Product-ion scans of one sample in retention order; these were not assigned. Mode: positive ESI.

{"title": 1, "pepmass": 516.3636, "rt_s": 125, "peakList": [[327.2876, 3], [457.2903, 17], [487.3603, 100], [516.3636, 41]]}

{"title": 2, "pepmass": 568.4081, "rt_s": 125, "peakList": [[184.0729, 20], [263.1296, 2], [397.2001, 4], [411.1816, 4], [472.2887, 3], [492.3463, 7], [510.3558, 100], [531.1721, 2], [531.2747, 50], [531.3865, 60], [568.4102, 7]]}

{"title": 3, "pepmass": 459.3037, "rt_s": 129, "peakList": [[147.1165, 6], [175.0125, 2], [215.1412, 4], [223.0507, 3], [244.9997, 10], [271.2052, 3], [279.1125, 6], [321.0289, 12], [333.2428, 3], [335.1778, 6], [377.0921, 23], [377.2668, 3], [433.1538, 100], [459.3054, 39]]}

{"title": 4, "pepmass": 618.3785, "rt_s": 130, "peakList": [[88.1127, 25], [531.2712, 3], [559.1688, 2], [569.2307, 79], [618.3792, 100]]}

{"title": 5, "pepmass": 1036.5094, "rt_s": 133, "peakList": [[119.0858, 3], [177.1134, 2], [531.2750, 37], [546.3527, 7], [547.3326, 23], [548.3022, 19], [548.3617, 5], [553.2560, 25], [743.5457, 3], [760.5784, 100], [1036.5148, 11]]}

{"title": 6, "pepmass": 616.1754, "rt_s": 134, "peakList": [[119.0852, 2], [235.1436, 1], [263.1280, 2], [307.1176, 1], [337.2812, 1], [342.3055, 2], [397.1975, 2], [411.1841, 2], [455.1295, 2], [471.2930, 1], [472.2852, 2], [472.3074, 6], [498.1479, 2], [511.1967, 6], [511.3610, 2], [531.1646, 1], [531.2726, 43], [531.3813, 23], [557.1594, 13], [616.1769, 100]]}

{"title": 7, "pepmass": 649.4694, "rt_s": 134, "peakList": [[319.1943, 3], [337.2054, 6], [393.2306, 4], [472.3032, 3], [498.1533, 4], [511.1994, 3], [531.2747, 15], [531.3791, 7], [557.1636, 21], [616.1756, 100], [616.3527, 2], [649.4768, 12]]}

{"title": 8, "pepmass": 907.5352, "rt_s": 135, "peakList": [[487.2776, 18], [546.3514, 100], [553.2558, 69], [644.3215, 2], [840.5419, 6], [900.6201, 2], [907.5308, 6]]}

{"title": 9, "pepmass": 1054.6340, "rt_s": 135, "peakList": [[184.0719, 10], [524.3710, 100], [546.3535, 5], [553.2557, 17], [1054.6383, 15]]}

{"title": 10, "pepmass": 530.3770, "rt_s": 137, "peakList": [[86.0968, 1], [104.1078, 1], [131.0071, 1], [151.0983, 1], [274.2744, 2], [285.2782, 1], [291.2922, 1], [329.1861, 1], [333.3034, 2], [337.2767, 1], [341.3068, 12], [347.3137, 5], [350.3203, 1], [393.2440, 5], [471.3044, 28], [528.7242, 1], [530.3796, 100]]}

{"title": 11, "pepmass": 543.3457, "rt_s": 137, "peakList": [[341.3061, 21], [347.3146, 7], [471.3085, 32], [484.2522, 2], [530.3785, 100]]}

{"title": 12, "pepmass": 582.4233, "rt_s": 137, "peakList": [[146.9811, 15], [184.0727, 33], [285.2769, 2], [341.3061, 60], [487.2805, 96], [506.3641, 3], [522.6913, 2], [524.3713, 78], [546.3537, 100], [582.4260, 8]]}

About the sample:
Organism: Mus musculus
Material: plasma
Treatment: maternal control diet plus BPA
Time: 10 months
Project: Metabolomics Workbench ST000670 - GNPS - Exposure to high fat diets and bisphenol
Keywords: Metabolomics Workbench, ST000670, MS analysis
